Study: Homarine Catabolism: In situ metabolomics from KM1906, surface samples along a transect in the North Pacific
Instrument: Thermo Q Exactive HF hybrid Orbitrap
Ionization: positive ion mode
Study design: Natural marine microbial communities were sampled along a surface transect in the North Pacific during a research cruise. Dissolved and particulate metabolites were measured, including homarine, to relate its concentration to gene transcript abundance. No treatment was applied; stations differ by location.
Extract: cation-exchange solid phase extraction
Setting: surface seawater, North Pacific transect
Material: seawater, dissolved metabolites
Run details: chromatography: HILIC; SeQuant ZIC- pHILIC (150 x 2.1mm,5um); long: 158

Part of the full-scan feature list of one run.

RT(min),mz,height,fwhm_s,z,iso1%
14.36,405.913,2.7e4,22,-,-
14.36,97.051,2.2e4,27,-,-
14.36,234.116,1.5e4,11,-,-
14.36,105.070,1.5e4,38,-,-
14.37,292.942,4.1e4,21,-,-
14.37,185.117,1.9e4,133,-,-
14.37,281.009,1.8e4,18,-,-
14.37,84.081,1.7e4,18,-,-
14.37,212.212,1.5e4,21,-,-
14.37,134.097,1.4e4,17,-,-
14.39,179.010,4.5e4,20,-,-
14.39,77.039,4.2e4,37,-,-
14.39,445.949,2.6e4,19,-,-
14.39,335.910,2.0e4,24,-,-
14.39,115.051,1.9e4,49,-,-
14.39,202.144,1.8e4,142,-,-
14.39,172.097,1.5e4,113,-,-
14.39,158.097,1.5e4,16,-,-
14.39,243.992,1.5e4,14,-,-
14.40,486.859,3.3e4,16,-,-
14.40,596.898,2.5e4,11,-,-
14.40,241.004,2.1e4,86,-,-
14.40,330.955,1.9e4,19,-,-
14.40,182.027,1.4e4,17,-,-
14.42,230.995,5.5e4,14,-,-
14.42,721.803,1.6e4,13,-,-
14.42,139.979,1.5e4,18,-,-
14.43,717.909,4.7e4,14,-,-
14.43,89.060,1.7e4,102,-,-
14.43,192.138,1.6e4,18,-,-
14.43,142.086,1.5e4,13,-,-
14.45,251.991,6.2e4,353,-,-
14.45,333.969,2.5e4,21,-,-
14.45,832.903,2.3e4,8,-,-
14.45,484.962,1.9e4,11,-,-
14.45,100.040,1.9e4,41,-,-
14.45,295.918,1.6e4,16,-,-
14.45,195.088,1.6e4,179,-,-
14.47,363.016,6.9e4,10,-,-
14.47,593.004,6.6e4,9,-,-
14.47,478.010,6.2e4,10,-,-
14.47,707.998,3.9e4,10,-,-
14.47,711.892,1.9e4,12,-,-
14.47,599.956,1.8e4,14,-,-
14.47,716.847,1.8e4,15,-,-
14.47,241.060,1.6e4,19,-,-
14.47,325.999,1.6e4,13,-,-
14.47,211.062,1.5e4,18,-,-
14.48,602.915,7.5e4,14,-,-
14.48,487.921,6.3e4,16,-,-
14.48,712.953,5.8e4,11,-,-
14.48,492.876,4.0e4,18,-,-
14.48,366.910,3.8e4,17,-,-
14.48,481.904,3.7e4,14,-,-
14.48,827.947,3.6e4,6,-,-
14.48,607.870,3.3e4,18,-,-
14.48,714.951,2.0e4,10,-,-
14.48,135.024,1.9e4,15,-,-
14.48,675.937,1.8e4,12,-,-
14.48,407.936,1.6e4,11,-,-
14.48,604.912,1.6e4,10,-,-
14.48,150.092,1.5e4,24,-,-
14.48,606.809,1.4e4,17,-,-
14.50,149.117,1.9e4,172,-,-
14.50,211.005,1.7e4,12,-,-
14.50,215.961,1.7e4,18,-,-
14.51,235.951,6.8e4,18,-,-
14.51,601.853,2.7e4,16,-,-
14.51,722.864,2.6e4,16,-,-
14.51,161.059,2.0e4,16,-,-
14.51,303.915,1.9e4,21,-,-
14.51,355.900,1.6e4,14,-,-
14.53,85.077,4.0e4,7,-,-
14.53,139.076,2.3e4,24,-,-
14.53,124.040,2.0e4,29,-,-
14.53,75.094,2.0e4,27,-,-
14.53,727.819,1.7e4,15,-,-
14.54,158.913,3.1e4,16,-,-
14.54,412.892,2.8e4,21,-,-
14.54,84.045,1.5e4,18,-,-
14.56,285.964,5.8e4,23,-,-
14.56,166.015,5.4e4,25,-,-
14.56,455.860,2.8e4,7,-,-
14.56,497.832,2.7e4,9,-,-
14.56,185.154,1.5e4,15,-,-
14.58,218.975,6.0e4,29,-,-
14.58,240.906,5.7e4,22,-,-
14.58,340.866,5.6e4,9,-,-
14.58,278.862,4.5e4,11,-,-
14.58,338.924,4.5e4,23,-,-
14.58,264.884,3.9e4,10,-,-
14.58,297.898,3.8e4,11,-,-
14.58,502.787,2.9e4,5,-,-
14.58,176.962,2.7e4,18,-,-
14.58,404.820,2.2e4,6,-,-
14.58,230.175,2.1e4,7,-,-
14.58,251.985,1.9e4,86,-,-
14.58,384.833,1.6e4,6,-,-
14.58,227.288,1.5e4,11,-,-
14.59,240.957,6.3e4,9,-,-
14.59,319.880,2.9e4,8,-,-
14.59,224.979,2.4e4,10,-,-
14.59,520.356,2.3e4,8,-,-
14.59,261.943,2.1e4,27,-,-
14.59,340.349,1.9e4,159,-,-
14.59,276.976,1.8e4,12,-,-
14.59,195.122,1.8e4,68,-,-
14.59,231.159,1.6e4,43,-,-
14.59,360.907,1.5e4,5,-,-
14.59,416.374,1.5e4,28,-,-
14.59,182.027,1.4e4,26,-,-
14.61,498.856,5.4e4,14,1,24
14.61,378.906,5.4e4,11,-,-
14.61,420.878,4.6e4,10,-,-
14.61,342.901,3.0e4,9,-,-
14.61,618.805,2.4e4,8,-,-
14.61,244.024,2.3e4,28,-,-
14.61,493.901,1.7e4,6,-,-
14.61,613.849,1.5e4,5,-,-
14.61,462.147,1.5e4,49,-,-
14.62,239.923,4.3e4,12,-,-
14.62,306.852,2.8e4,7,-,-
14.62,199.930,2.1e4,8,-,-
14.62,238.889,2.0e4,9,-,-
14.62,166.917,1.7e4,8,-,-
14.62,382.130,1.6e4,16,-,-
14.64,300.928,3.8e4,23,-,-
14.64,180.895,3.3e4,9,-,-
14.64,442.860,2.1e4,10,-,-
14.64,576.833,1.9e4,14,-,-
14.64,72.045,1.7e4,30,-,-
14.64,129.091,1.5e4,14,-,-
14.66,204.913,6.4e4,10,-,-
14.66,338.886,2.4e4,9,-,-
14.66,270.885,1.9e4,13,-,-
14.66,139.050,1.8e4,30,-,-
14.66,360.868,1.8e4,11,-,-
14.66,520.838,1.7e4,7,-,-
14.66,210.197,1.6e4,35,-,-
14.66,66.035,1.5e4,59,-,-
14.66,108.045,1.4e4,9,-,-
14.67,272.143,1.6e4,46,-,-
14.67,116.082,1.4e4,17,-,-
14.69,124.041,1.7e4,20,-,-
14.70,89.108,5.1e4,189,-,-
14.70,313.996,3.7e4,56,-,-
14.70,122.060,1.7e4,182,-,-
14.70,156.077,1.5e4,17,-,-
14.72,136.076,1.8e4,17,-,-
14.73,227.285,2.0e4,30,-,-
14.73,277.099,2.0e4,35,-,-
14.73,547.916,1.6e4,13,-,-
14.73,333.056,1.5e4,16,-,-
14.73,127.112,1.4e4,50,-,-
14.75,477.869,1.4e4,29,-,-
14.76,335.979,2.9e4,55,-,-
14.76,185.154,1.6e4,32,-,-
14.76,128.082,1.5e4,10,-,-
14.80,113.060,1.7e4,51,-,-
14.81,101.035,1.5e4,14,-,-
14.81,447.348,1.5e4,49,-,-
14.83,478.866,5.9e4,183,-,-
14.83,315.921,1.8e4,41,-,-
14.83,242.908,1.8e4,14,-,-
14.83,107.967,1.6e4,66,-,-
14.83,452.881,1.4e4,52,-,-
14.84,294.952,5.8e4,63,-,-
14.84,193.002,2.0e4,82,-,-
14.84,316.189,1.4e4,42,-,-
14.86,280.900,1.6e4,48,-,-
14.89,356.881,3.6e4,35,-,-
14.89,156.991,2.1e4,45,-,-
14.89,230.916,1.4e4,9,-,-
14.89,111.117,1.4e4,11,-,-
14.91,207.018,2.3e4,43,-,-
14.91,294.973,1.9e4,29,-,-
14.91,279.903,1.7e4,40,-,-
14.91,214.906,1.5e4,49,-,-
14.92,124.051,2.1e4,80,-,-
14.92,166.065,1.5e4,21,-,-
14.92,583.839,1.4e4,11,-,-
14.94,178.986,2.4e4,68,-,-
14.94,209.154,1.5e4,35,-,-
14.95,124.041,1.6e4,27,-,-
14.95,157.122,1.5e4,9,-,-
14.97,139.988,2.5e4,57,-,-
14.99,274.894,1.8e4,39,-,-
14.99,274.910,1.6e4,57,-,-
14.99,378.863,1.5e4,23,-,-
15.00,102.067,1.8e4,73,-,-
15.02,116.082,1.5e4,23,-,-
15.02,506.854,1.4e4,15,-,-
15.03,183.102,1.7e4,173,-,-
15.03,200.968,1.6e4,50,-,-
15.03,423.869,1.5e4,38,-,-
15.03,166.065,1.4e4,13,-,-
15.06,338.870,1.7e4,112,-,-
15.06,460.855,1.6e4,29,-,-
15.06,556.843,1.4e4,5,-,-
15.06,129.957,1.4e4,38,-,-
